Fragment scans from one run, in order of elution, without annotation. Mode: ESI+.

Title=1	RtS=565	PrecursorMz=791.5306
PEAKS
* 791.5283 100
* 789.5746 38
* 227.2041 34
* 789.0581 33
* 117.0896 22
* 157.1266 17
* 99.0804 15
* 788.5394 15
* 787.5337 10
* 81.0307 10
* 206.1382 10
* 787.5920 9
* 100.0825 9
* 93.0720 8
* 118.0887 8
* 788.6060 8
* 545.3671 8
* 789.4666 8
* 747.4906 8
* 768.5264 8
* 429.2780 7
* 769.0292 7
* 87.0451 7
* 354.2350 7
* 175.1357 7
* 769.5599 7
* 123.0967 6
* 311.2784 6

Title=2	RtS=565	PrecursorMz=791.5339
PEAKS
* 791.5350 100
* 789.0560 33
* 789.5764 21
* 157.1211 17
* 227.2023 16
* 117.0925 16
* 87.0421 14
* 264.1820 10
* 787.5443 10
* 380.2709 9
* 769.0358 8
* 545.8752 7
* 255.1299 6
* 768.5406 6
* 235.1586 6
* 81.0323 6
* 445.2388 6
* 748.5018 5
* 101.0978 5
* 353.2372 5
* 99.0797 5
* 115.0741 5
* 371.2442 4
* 411.2723 4
* 747.4950 4
* 177.1208 4
* 206.1331 4
* 371.1200 4

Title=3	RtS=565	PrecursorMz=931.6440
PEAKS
* 931.6496 100
* 929.6647 42
* 929.1629 29
* 928.6459 17
* 880.9396 12
* 928.2025 12
* 117.0882 11
* 175.1333 11
* 337.0992 11
* 928.1517 11
* 101.0701 10
* 844.0760 10
* 563.3758 9
* 902.6407 9
* 903.1321 9
* 622.4207 8
* 927.7175 7
* 793.3030 7
* 927.6557 7
* 389.2317 7
* 738.5339 7
* 172.0758 6
* 467.2492 6
* 384.7513 6
* 547.1964 6
* 610.4413 6
* 679.4524 6
* 291.2109 6

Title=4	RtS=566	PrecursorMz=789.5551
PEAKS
* 786.0196 100
* 787.0412 63
* 786.5578 60
* 786.5289 58
* 789.5547 48
* 787.5480 44
* 785.5744 41
* 787.5904 38
* 157.1197 36
* 786.6108 32
* 445.2310 25
* 206.1372 21
* 747.4907 21
* 337.1010 20
* 101.0710 16
* 786.4432 15
* 264.1837 15
* 473.3300 15
* 768.5411 15
* 203.1325 14
* 311.2938 14
* 215.1507 14
* 374.2344 14
* 99.0775 13
* 396.3758 13
* 748.4927 13
* 233.1744 12
* 621.5034 12

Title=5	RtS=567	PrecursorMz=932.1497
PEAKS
* 932.1473 100
* 930.6362 27
* 929.1707 22
* 929.6686 17
* 930.1807 8
* 175.1355 6
* 880.6100 5
* 928.6509 5
* 117.0903 4
* 337.1142 4
* 389.2581 3
* 737.4999 3
* 795.5477 3
* 101.0713 3
* 677.4492 3
* 881.2700 3
* 365.1316 3
* 563.3816 3
* 853.5736 3
* 737.5349 3
* 796.5419 2
* 589.4435 2
* 902.6293 2
* 467.3144 2
* 928.1290 2
* 927.6548 2
* 880.2714 2
* 647.4672 2

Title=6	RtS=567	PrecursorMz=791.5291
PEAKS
* 791.5327 100
* 789.0512 29
* 789.5563 26
* 157.1194 11
* 99.0797 11
* 87.0433 10
* 768.5148 9
* 769.0286 8
* 740.0053 8
* 446.2240 7
* 233.1719 7
* 227.2021 7
* 235.1573 7
* 769.5240 7
* 108.0846 7
* 206.1380 6
* 787.5748 6
* 788.5521 6
* 768.5722 5
* 770.0496 5
* 748.0126 5
* 215.1665 4
* 101.0979 4
* 293.2043 4
* 718.4890 4
* 788.6136 4
* 663.4697 4
* 788.9847 4

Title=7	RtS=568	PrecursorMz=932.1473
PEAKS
* 932.1489 100
* 930.6384 27
* 929.1686 22
* 929.6696 18
* 930.1702 13
* 175.1339 5
* 928.1572 4
* 117.0901 4
* 233.1782 3
* 928.6523 3
* 880.6153 3
* 99.0809 3
* 447.2884 3
* 881.2750 3
* 621.4100 2
* 157.1196 2
* 215.1484 2
* 505.3327 2
* 795.5522 2
* 679.4675 2
* 797.5637 2
* 115.0733 2
* 737.5063 2
* 360.7555 2
* 738.5148 2
* 545.3717 2
* 930.5468 2
* 929.0768 1

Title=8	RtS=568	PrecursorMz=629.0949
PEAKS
* 629.0967 100
* 215.1448 8
* 621.4077 8
* 228.8153 7
* 190.9004 7
* 447.2946 7
* 267.1780 5
* 247.8359 5
* 625.4938 5
* 389.2511 5
* 627.4523 5
* 313.2048 4
* 626.4352 4
* 627.4290 4
* 166.1249 4
* 325.2165 4
* 383.2569 4
* 291.2260 4
* 496.3399 4
* 603.4100 4
* 555.3791 4
* 135.1150 4
* 175.1317 4
* 400.2638 4
* 563.3826 3
* 623.9044 3
* 292.2278 3
* 585.5372 3

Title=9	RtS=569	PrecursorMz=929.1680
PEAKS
* 929.1643 100
* 737.5137 31
* 621.4180 19
* 679.4625 19
* 505.3349 19
* 843.5469 18
* 563.3767 14
* 853.5735 14
* 795.5390 13
* 926.6934 12
* 175.1313 11
* 447.2925 11
* 796.5522 11
* 371.2377 11
* 233.1780 10
* 854.5786 10
* 337.1057 10
* 186.1199 10
* 927.1873 10
* 738.4992 10
* 313.1969 9
* 911.6258 9
* 735.4861 9
* 661.4559 9
* 108.0848 8
* 115.0721 7
* 117.0911 7
* 291.2171 7

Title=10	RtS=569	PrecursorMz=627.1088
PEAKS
* 625.5027 100
* 215.1472 80
* 99.0790 78
* 267.1800 75
* 389.2508 60
* 248.1678 49
* 447.2892 49
* 273.1854 48
* 621.4163 45
* 233.1686 45
* 247.8282 45
* 115.0770 41
* 175.1328 41
* 496.8291 39
* 438.2918 38
* 286.8627 37
* 563.4254 37
* 625.4037 34
* 117.0906 33
* 313.2040 33
* 228.8140 32
* 467.3130 31
* 438.7904 28
* 364.2512 27
* 525.3602 27
* 619.3880 27
* 81.0312 26

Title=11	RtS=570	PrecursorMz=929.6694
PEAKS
* 929.6664 100
* 679.4583 22
* 737.5021 22
* 447.2896 20
* 505.3341 20
* 621.4235 17
* 795.5372 17
* 175.1321 16
* 117.0891 16
* 853.5848 15
* 389.2556 14
* 928.1551 13
* 563.3837 12
* 331.2242 11
* 926.6965 11
* 927.2012 10
* 233.1764 10
* 911.6234 10
* 157.1235 9
* 854.5838 9
* 564.3828 8
* 735.4854 8
* 101.0966 8
* 387.2364 8
* 927.6888 8
* 796.5608 7
* 215.1447 7
* 927.7286 7

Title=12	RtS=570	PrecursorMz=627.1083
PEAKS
* 625.5000 100
* 447.2948 86
* 273.1866 79
* 175.1320 75
* 215.1457 68
* 438.7900 67
* 117.0890 62
* 389.2552 59
* 99.0810 57
* 496.3298 49
* 157.1191 49
* 445.2790 49
* 627.1055 45
* 621.4227 41
* 563.3761 40
* 190.9038 39
* 438.2875 38
* 81.0318 37
* 267.1732 35
* 248.1622 35
* 87.0417 34
* 363.9261 33
* 371.2365 33
* 625.4028 32
* 233.1743 31
* 244.1667 29
* 331.2096 29
* 186.1242 28

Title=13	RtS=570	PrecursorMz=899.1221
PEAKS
* 899.1224 100
* 87.0434 61
* 878.5939 30
* 879.0939 26
* 841.5895 22
* 841.9194 17
* 897.1417 16
* 879.6038 14
* 895.6833 13
* 896.6555 10
* 842.2578 10
* 841.2283 9
* 81.0301 8
* 895.6168 8
* 200.1220 8
* 814.5432 8
* 203.1319 7
* 894.6266 7
* 849.5632 7
* 505.3421 7
* 621.4143 7
* 892.1185 7
* 337.1089 6
* 895.1196 6
* 894.5632 6
* 563.3800 6
* 117.0881 6
* 313.2003 6

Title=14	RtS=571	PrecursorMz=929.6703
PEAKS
* 929.6715 100
* 621.4160 26
* 117.0919 24
* 563.3767 24
* 795.5463 20
* 679.4627 19
* 853.5838 15
* 737.4994 15
* 564.3754 14
* 447.2936 13
* 505.3336 13
* 927.1854 12
* 854.5846 12
* 928.1683 11
* 175.1341 10
* 680.4612 10
* 99.0802 10
* 101.0985 10
* 389.2553 9
* 157.1030 9
* 233.1740 9
* 927.7128 9
* 622.4236 9
* 738.5106 9
* 926.6921 9
* 159.1357 8
* 912.6328 8
* 911.6235 8

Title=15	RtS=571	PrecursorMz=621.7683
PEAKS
* 619.3690 100
* 247.8317 68
* 117.0902 58
* 505.3302 46
* 81.0304 42
* 447.2908 40
* 175.1323 38
* 99.0799 38
* 186.1246 37
* 563.3766 36
* 244.1656 35
* 438.7885 32
* 215.1451 30
* 438.2834 30
* 115.0758 28
* 618.7374 28
* 273.1870 28
* 496.3289 26
* 409.2633 24
* 409.7743 23
* 603.4138 21
* 389.2486 21
* 467.3063 20
* 267.1780 20
* 619.0825 20
* 101.0980 18
* 379.2413 17
* 157.1194 17

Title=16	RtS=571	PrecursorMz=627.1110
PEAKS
* 247.8279 100
* 117.0897 98
* 625.5020 92
* 267.1787 90
* 447.2933 87
* 621.4208 77
* 186.1223 75
* 563.3752 71
* 505.3318 68
* 305.8716 64
* 99.0803 61
* 389.2494 60
* 621.7672 50
* 244.1668 48
* 331.2094 47
* 233.1774 46
* 525.3488 40
* 157.1213 40
* 363.9131 40
* 429.2787 38
* 81.0303 38
* 101.0976 38
* 115.0731 38
* 273.1843 37
* 438.2898 35
* 554.3816 34
* 247.1558 34
* 325.1955 33

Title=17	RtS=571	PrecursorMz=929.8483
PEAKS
* 929.8464 100
* 679.5898 18
* 447.3794 15
* 621.5385 14
* 563.4861 13
* 505.4335 12
* 737.6418 12
* 175.1640 12
* 853.7451 11
* 117.1136 11
* 795.6912 10
* 389.3289 9
* 99.1001 8
* 928.3444 8
* 926.8748 8
* 273.2454 7
* 622.5481 7
* 738.6522 6
* 233.2205 6
* 920.8329 6
* 564.4831 6
* 157.1490 5
* 677.5776 5
* 101.1142 5
* 619.5148 5
* 911.8027 5
* 302.2678 5
* 313.2608 4

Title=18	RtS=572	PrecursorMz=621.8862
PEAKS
* 619.4837 100
* 117.1126 97
* 447.3777 96
* 267.2287 93
* 247.8749 91
* 389.3266 88
* 619.5415 76
* 563.4868 75
* 438.3743 73
* 467.3947 72
* 273.2378 69
* 215.1862 65
* 186.1594 63
* 505.4282 61
* 81.0456 60
* 618.8615 55
* 233.2162 53
* 619.2008 53
* 380.3193 52
* 99.0985 51
* 302.2666 44
* 351.2926 42
* 248.2141 41
* 175.1695 40
* 244.2157 38
* 313.2572 37
* 331.2780 36
* 409.3470 34

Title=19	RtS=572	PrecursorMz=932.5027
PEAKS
* 932.5038 100
* 930.0248 18
* 929.5225 16
* 930.5261 9
* 737.7843 2
* 795.8479 2
* 679.7215 2
* 621.6531 2
* 505.5298 2
* 563.5883 2
* 117.1356 2
* 853.9084 1
* 447.4662 1
* 929.0087 1
* 389.4027 1
* 99.1174 1
* 244.2592 1
* 175.2005 1
* 911.9711 1
* 738.7903 1
* 921.5151 1
* 854.9181 1
* 928.5144 1
* 331.3505 1
* 622.6631 1
* 912.9854 1
* 796.8607 1
* 851.9009 1

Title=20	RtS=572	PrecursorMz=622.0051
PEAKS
* 117.1343 100
* 267.2797 89
* 447.4644 83
* 619.6098 76
* 389.3990 66
* 186.1937 64
* 244.2601 64
* 247.9235 62
* 81.0615 59
* 273.2895 56
* 505.5252 54
* 233.2619 52
* 215.2258 52
* 409.4239 51
* 438.4518 50
* 563.5881 46
* 99.1197 46
* 618.9823 43
* 228.9034 40
* 286.9688 38
* 380.3912 37
* 619.3143 35
* 313.3196 35
* 467.9889 34
* 467.4862 30
* 487.5067 30
* 101.1330 29
* 115.1213 27

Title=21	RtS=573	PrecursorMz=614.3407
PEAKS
* 117.1356 100
* 108.1272 83
* 233.2612 52
* 215.2321 52
* 175.1990 50
* 99.1181 39
* 447.4630 35
* 157.1803 33
* 166.1921 30
* 389.4021 30
* 137.1592 28
* 115.1190 26
* 186.1938 26
* 244.2553 24
* 611.7079 23
* 302.3243 22
* 195.2225 22
* 87.0765 19
* 505.5306 19
* 563.5833 18
* 429.4381 17
* 611.6279 17
* 235.2552 17
* 81.0608 16
* 319.3110 16
* 313.3221 16
* 291.3307 14
* 253.9449 14

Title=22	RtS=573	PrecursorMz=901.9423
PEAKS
* 901.9468 100
* 899.9644 30
* 899.4625 22
* 87.0766 17
* 879.4282 11
* 878.9327 8
* 879.9285 7
* 842.2406 5
* 117.1347 4
* 233.2680 4
* 115.1184 4
* 841.9030 3
* 880.4427 3
* 899.6250 3
* 258.2614 3
* 899.2981 3
* 735.7504 2
* 849.9040 2
* 821.3666 2
* 200.2090 2
* 855.9398 2
* 417.4056 2
* 264.2835 2
* 897.9853 2
* 864.9555 2
* 823.8651 2
* 81.0629 2
* 203.2040 2

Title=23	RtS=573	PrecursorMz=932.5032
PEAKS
* 932.5023 100
* 930.0239 18
* 929.5221 16
* 930.5280 11
* 737.7844 3
* 621.6545 3
* 679.7198 2
* 117.1361 2
* 505.5274 2
* 795.8509 2
* 447.4661 2
* 563.5903 2
* 853.9055 2
* 680.7247 1
* 928.5261 1
* 921.0040 1
* 99.1179 1
* 796.8453 1
* 389.4046 1
* 911.9716 1
* 622.6609 1
* 115.1196 1
* 331.3370 1
* 738.7856 1
* 175.2004 1
* 929.0082 1
* 215.2262 1
* 233.2643 1

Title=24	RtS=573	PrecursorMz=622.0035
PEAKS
* 117.1362 100
* 81.0616 89
* 619.5982 78
* 215.2273 78
* 233.2619 73
* 447.4624 73
* 99.1174 68
* 409.4243 68
* 175.1986 65
* 247.9249 64
* 438.4525 64
* 267.2800 63
* 186.1948 59
* 313.3168 57
* 244.2605 57
* 273.2900 56
* 331.3488 55
* 438.9607 55
* 380.3930 53
* 505.5253 52
* 496.5190 49
* 619.6343 49
* 389.3964 48
* 619.3221 48
* 618.9799 48
* 248.2612 47
* 157.1637 44
* 467.4893 44

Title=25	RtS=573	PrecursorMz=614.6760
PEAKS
* 117.1343 100
* 108.1275 98
* 175.1995 60
* 137.1593 57
* 215.2333 52
* 166.1913 49
* 233.2631 47
* 157.1829 43
* 389.4028 39
* 505.5204 38
* 99.1188 37
* 563.5832 36
* 244.2622 35
* 195.2191 31
* 101.1347 30
* 447.4604 29
* 115.1198 28
* 195.8788 28
* 611.6267 27
* 196.2129 24
* 224.2542 24
* 87.0764 22
* 262.2928 20
* 371.3815 19
* 612.1293 19
* 204.2308 17
* 81.0610 16
* 291.3210 16

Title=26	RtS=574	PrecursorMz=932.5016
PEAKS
* 932.5026 100
* 930.0244 15
* 929.5223 15
* 930.5271 10
* 679.7177 2
* 621.6585 2
* 737.7825 2
* 795.8404 2
* 505.5283 2
* 563.5917 2
* 447.4636 2
* 389.3992 1
* 853.9103 1
* 738.7873 1
* 117.1354 1
* 911.9730 1
* 622.6598 1
* 921.0005 1
* 186.1955 1
* 175.1974 1
* 99.1184 1
* 215.2259 1
* 921.5081 1
* 929.0180 1
* 101.1335 1
* 928.5291 1
* 564.5999 1
* 912.9831 1

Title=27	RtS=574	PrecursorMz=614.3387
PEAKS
* 117.1355 100
* 108.1264 68
* 157.1818 62
* 166.1925 49
* 137.1586 49
* 175.2004 45
* 233.2649 40
* 195.8787 39
* 215.2344 36
* 115.1185 34
* 505.5231 29
* 195.2248 27
* 389.4038 26
* 186.1937 26
* 447.4593 25
* 87.0750 23
* 81.0625 22
* 611.6203 21
* 204.2311 21
* 244.2584 20
* 612.1185 18
* 234.9226 16
* 101.1356 15
* 563.5873 14
* 118.1404 14
* 99.1186 13
* 243.2507 13
* 234.2660 12

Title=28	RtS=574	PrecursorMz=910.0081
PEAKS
* 117.1346 100
* 233.2640 91
* 175.2001 76
* 115.1202 51
* 99.1179 50
* 262.2935 49
* 87.0762 47
* 291.3291 44
* 157.1826 39
* 204.2301 38
* 108.1262 36
* 349.3887 35
* 101.1341 33
* 262.7956 19
* 166.1910 16
* 195.2230 14
* 215.2522 14
* 271.3033 14
* 599.6614 13
* 320.3529 12
* 387.4321 11
* 407.4593 11
* 159.1948 10
* 258.2654 10
* 425.4797 10
* 291.8219 10
* 417.3983 10
* 316.3232 9

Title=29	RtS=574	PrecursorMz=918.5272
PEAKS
* 117.1354 100
* 175.1988 96
* 273.2904 90
* 916.9725 75
* 679.7206 67
* 302.3235 65
* 621.6539 63
* 737.7798 60
* 563.5908 58
* 215.2280 55
* 505.5265 52
* 795.8444 51
* 157.1817 50
* 233.2622 48
* 447.4627 45
* 331.3543 45
* 186.1958 43
* 244.2605 43
* 853.9125 42
* 101.1345 42
* 389.4002 40
* 360.3887 36
* 99.1179 34
* 87.0760 31
* 115.1176 26
* 680.7252 24
* 911.9692 21
* 291.3241 21

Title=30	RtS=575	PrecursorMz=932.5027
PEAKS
* 932.5027 100
* 930.0256 18
* 929.5235 16
* 930.5251 11
* 679.7178 3
* 737.7856 3
* 563.5914 2
* 621.6523 2
* 795.8453 2
* 505.5316 2
* 447.4644 2
* 853.9163 1
* 175.2002 1
* 99.1177 1
* 911.9738 1
* 389.4042 1
* 680.7223 1
* 738.7836 1
* 117.1347 1
* 622.6561 1
* 921.5070 1
* 854.9069 1
* 921.0125 1
* 564.5977 1
* 796.8436 1
* 233.2629 1
* 273.7898 1
* 928.5229 1

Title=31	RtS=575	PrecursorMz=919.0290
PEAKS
* 175.1992 100
* 117.1354 99
* 302.3228 91
* 679.7195 88
* 737.7836 84
* 273.2913 76
* 244.2595 72
* 917.4709 69
* 447.4666 69
* 621.6548 67
* 916.9778 65
* 505.5324 65
* 233.2635 64
* 99.1184 59
* 389.4021 58
* 563.5916 55
* 795.8494 54
* 853.9095 53
* 215.2253 51
* 101.1332 48
* 186.1941 48
* 331.3499 42
* 115.1190 41
* 157.1818 40
* 273.7913 36
* 680.7228 36
* 360.3902 33
* 911.9777 32

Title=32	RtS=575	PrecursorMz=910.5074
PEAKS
* 233.2636 100
* 117.1349 72
* 175.1989 63
* 291.3275 56
* 262.2960 46
* 115.1183 44
* 99.1174 36
* 101.1338 34
* 108.1263 32
* 159.1967 28
* 157.1810 25
* 137.1585 21
* 87.0766 21
* 320.3585 16
* 425.4766 16
* 907.9751 16
* 195.2241 13
* 541.6033 13
* 349.3947 13
* 166.1913 13
* 204.2323 13
* 483.5357 12
* 367.4117 11
* 102.1384 10
* 224.2543 10
* 329.3606 9
* 407.4528 9
* 176.2027 9

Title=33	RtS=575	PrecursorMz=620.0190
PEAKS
* 247.9230 100
* 117.1367 89
* 447.4639 65
* 409.4225 64
* 175.2001 62
* 380.3903 60
* 467.4839 56
* 267.2792 51
* 81.0613 50
* 505.5257 45
* 186.1959 44
* 496.5252 43
* 233.2655 43
* 389.3996 40
* 302.3226 40
* 248.2565 39
* 438.4500 39
* 215.2297 38
* 244.2577 36
* 99.1180 32
* 228.9050 32
* 563.5895 31
* 255.2512 31
* 305.9899 28
* 157.1843 27
* 438.9543 26
* 525.5477 26
* 101.1346 25

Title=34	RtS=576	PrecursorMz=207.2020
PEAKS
* 207.2028 100
* 165.1763 66
* 148.1431 26
* 124.1343 23
* 166.1583 15
* 83.0920 6
* 167.1576 4
* 84.0757 4
* 149.1378 2
* 118.9946 2
* 166.1328 2

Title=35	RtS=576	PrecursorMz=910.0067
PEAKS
* 233.2638 100
* 175.1994 96
* 117.1353 94
* 262.2946 57
* 291.3318 57
* 101.1340 34
* 157.1822 33
* 108.1269 31
* 349.3886 28
* 204.2315 23
* 599.6736 21
* 115.1194 20
* 137.1580 19
* 99.1177 19
* 159.1982 18
* 87.0756 17
* 320.3595 17
* 483.5407 15
* 425.4734 14
* 273.2831 13
* 367.4173 12
* 166.1897 12
* 273.3111 12
* 347.3798 11
* 215.2441 11
* 907.9650 11
* 378.4258 10
* 262.7946 10

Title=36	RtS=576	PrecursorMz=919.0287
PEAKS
* 117.1353 100
* 175.1994 74
* 273.2909 73
* 621.6518 56
* 302.3234 54
* 505.5300 54
* 679.7183 53
* 563.5895 50
* 795.8499 48
* 447.4667 48
* 244.2594 45
* 737.7796 45
* 99.1177 43
* 233.2645 43
* 331.3538 42
* 101.1346 41
* 917.4695 38
* 916.9760 37
* 186.1950 36
* 853.9106 35
* 389.4018 34
* 215.2279 34
* 157.1814 32
* 115.1181 31
* 87.0777 31
* 796.8517 29
* 911.9763 26
* 360.3884 23

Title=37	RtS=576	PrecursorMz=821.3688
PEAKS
* 821.3661 100
* 818.8830 42
* 818.3870 19
* 819.3931 19
* 797.8630 15
* 157.1826 14
* 429.4552 8
* 117.1364 8
* 764.7977 7
* 233.2640 7
* 798.3562 6
* 99.1201 6
* 371.3831 6
* 819.7798 6
* 215.2449 5
* 175.1993 5
* 817.8948 5
* 293.8217 5
* 255.2547 5
* 399.4150 5
* 817.9422 5
* 235.2582 5
* 765.1705 4
* 101.1328 4
* 272.8292 4
* 561.6041 4
* 817.3734 4
* 175.1364 4

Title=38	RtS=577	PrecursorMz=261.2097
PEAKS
* 91.0092 100
* 119.0135 74
* 220.9565 68
* 245.2428 48
* 192.9540 46
* 117.0172 43
* 228.9844 38
* 233.9890 35
* 254.0139 35
* 131.0169 34
* 139.1223 28
* 215.9715 28
* 237.9837 26

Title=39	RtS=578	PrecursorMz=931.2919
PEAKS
* 929.3439 100
* 931.2994 70
* 928.3238 26
* 621.5345 15
* 928.8232 15
* 505.4323 12
* 389.3253 11
* 795.6989 10
* 87.0606 10
* 679.5931 10
* 563.4827 10
* 447.3805 9
* 117.1123 9
* 737.6474 9
* 927.8647 9
* 853.7457 8
* 506.4384 7
* 175.1654 6
* 157.1530 5
* 908.2883 5
* 911.8034 5
* 273.2357 4
* 907.7891 4
* 186.1583 4
* 854.7493 4
* 302.2661 4
* 927.3647 4
* 921.3260 3

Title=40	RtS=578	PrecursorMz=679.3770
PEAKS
* 365.2071 100
* 337.1683 57
* 366.2107 25
* 677.5371 17
* 338.1758 8
* 677.6555 6
* 142.9630 3
* 367.2104 3
* 677.6137 3
* 632.5342 2
* 676.0831 2
* 675.6405 2

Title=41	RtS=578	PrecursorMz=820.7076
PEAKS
* 820.7134 100
* 818.7323 24
* 818.2369 20
* 157.1503 15
* 117.1143 14
* 817.7608 11
* 99.0979 10
* 115.1010 10
* 337.1686 10
* 764.6729 9
* 175.1661 8
* 798.7042 8
* 764.3423 7
* 816.7297 7
* 797.6761 6
* 798.2147 6
* 817.7176 6
* 87.0593 4
* 817.6709 4
* 309.2692 4
* 600.5661 4
* 177.1499 4
* 533.4535 4
* 158.1602 4
* 215.1897 4
* 338.7937 4
* 249.1719 4
* 657.6144 4

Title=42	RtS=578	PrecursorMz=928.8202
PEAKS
* 928.8265 100
* 679.5925 72
* 621.5399 55
* 87.0603 55
* 563.4839 49
* 389.3260 41
* 908.2870 40
* 795.7067 39
* 505.4374 37
* 737.6424 37
* 447.3765 36
* 911.8044 35
* 925.8313 35
* 117.1131 30
* 926.8641 27
* 796.6982 22
* 853.7397 22
* 908.8013 21
* 99.0986 20
* 622.5376 20
* 926.3373 19
* 157.1510 18
* 506.4319 18
* 313.2581 18
* 907.7835 18
* 739.6474 18
* 175.1625 16
* 680.6004 15

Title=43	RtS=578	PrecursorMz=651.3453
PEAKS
* 337.1680 100
* 338.1713 17
* 648.5640 16
* 648.2288 13
* 648.8987 11
* 647.8984 7
* 649.5684 4
* 647.5590 4
* 649.2318 3
* 339.1787 3
* 369.4174 2
* 632.7561 2

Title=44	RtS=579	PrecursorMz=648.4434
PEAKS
* 337.1053 100
* 648.4402 32
* 338.1078 9
* 646.4425 6
* 284.2955 4
* 117.0922 4
* 254.9631 4
* 87.0420 3
* 645.4713 3
* 215.1470 3
* 447.2883 3
* 240.2752 2
* 186.1275 2
* 277.1818 2

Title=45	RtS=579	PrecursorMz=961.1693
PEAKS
* 961.1685 100
* 959.6615 36
* 958.6970 23
* 958.1872 10
* 795.5406 9
* 621.4221 8
* 337.1036 7
* 792.5863 7
* 958.7828 6
* 959.1769 6
* 793.6030 6
* 957.6577 5
* 117.0924 5
* 957.1744 4
* 175.1332 4
* 81.0295 4
* 680.4691 4
* 87.0425 4
* 957.8895 3
* 737.5192 3
* 101.0697 3
* 939.7156 3
* 932.6413 3
* 427.2999 3
* 447.2982 3
* 931.6331 3
* 930.6300 3
* 563.3829 3

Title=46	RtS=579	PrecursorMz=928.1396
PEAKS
* 928.1390 100
* 87.0434 39
* 907.6160 28
* 925.6635 20
* 737.4956 16
* 621.4213 16
* 117.0918 15
* 926.1688 14
* 908.1209 12
* 447.2954 12
* 505.3329 12
* 99.0794 11
* 679.4586 11
* 908.6076 10
* 563.3759 10
* 924.6236 9
* 81.0305 9
* 738.5086 9
* 796.5496 8
* 233.1745 8
* 909.1372 8
* 175.1353 8
* 921.1572 7
* 853.5892 7
* 879.0883 7
* 911.6092 7
* 920.6565 7
* 101.0947 6

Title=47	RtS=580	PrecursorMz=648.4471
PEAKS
* 337.1041 100
* 648.4407 49
* 338.1070 12
* 117.0922 11
* 646.4447 7
* 438.2860 5
* 247.8290 5
* 645.5110 5
* 646.7878 5
* 389.2426 4
* 632.6392 4
* 305.8750 3
* 81.0313 3
* 633.6355 3
* 302.2067 3
* 564.2755 3
* 646.9460 3
* 505.3326 3
* 186.1232 2
* 350.2216 2
* 409.7693 2
* 420.3405 2
* 629.1147 2
* 339.1081 2
* 526.3545 2
* 448.3019 2

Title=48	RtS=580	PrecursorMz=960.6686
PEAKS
* 960.6649 100
* 958.6905 20
* 958.1970 19
* 957.6677 8
* 117.0914 7
* 87.0462 6
* 931.6254 5
* 792.5914 4
* 921.6106 4
* 957.1729 4
* 621.4208 4
* 337.1015 4
* 186.1245 4
* 157.1207 4
* 958.5930 4
* 958.1332 3
* 679.4552 3
* 793.5241 3
* 795.5430 3
* 793.6070 3
* 912.6514 3
* 957.1056 3
* 957.7923 3
* 873.5873 2
* 919.3957 2
* 853.5864 2
* 957.3145 2
* 950.1709 2

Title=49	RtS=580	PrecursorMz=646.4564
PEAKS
* 337.1044 100
* 117.0901 15
* 337.0670 10
* 447.3003 8
* 643.5069 7
* 632.6377 7
* 563.3807 7
* 448.2984 6
* 254.9620 6
* 157.0978 6
* 247.8332 6
* 157.1218 6
* 361.2307 6
* 503.3120 5
* 286.8555 5
* 445.2762 5
* 408.2551 5
* 437.7849 5
* 640.7834 5
* 215.1441 5
* 467.3022 5
* 644.4743 5
* 186.1111 5
* 332.2060 5
* 291.2134 4
* 325.2119 4
* 643.4608 4
* 324.8832 4

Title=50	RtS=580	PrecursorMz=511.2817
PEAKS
* 142.9373 100
* 254.2473 86
* 509.5043 84
* 282.2777 69
* 255.2487 20
* 271.2718 17
* 253.2636 14
* 144.9341 13
* 299.3059 13
* 281.2887 12
* 283.2786 11
* 491.5021 10
* 310.3026 10
* 284.2828 8
* 300.3057 7
* 301.3096 7
* 311.1710 6
* 508.5857 6
* 509.3982 6
* 509.5865 6
* 160.9553 6
* 283.1699 6
* 143.9431 6
* 215.1662 5
* 190.0129 5
* 85.1029 5
* 346.9467 5
* 508.5345 5

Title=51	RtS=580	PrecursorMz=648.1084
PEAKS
* 648.1078 100
* 337.1050 92
* 338.1117 11
* 632.6271 7
* 81.0313 6
* 186.1197 5
* 117.0888 5
* 233.1785 5
* 302.2130 5
* 467.3145 5
* 325.2164 5
* 99.0824 4
* 621.4218 4
* 244.1697 4
* 215.1417 4
* 619.4019 3
* 645.4805 3
* 555.3705 3
* 487.3260 3
* 447.2917 3
* 389.2723 3
* 525.8982 3
* 645.7873 3

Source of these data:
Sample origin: Homo sapiens
Instrument: maXis
Run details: material: feces
Data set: Danone fermentation study
Repository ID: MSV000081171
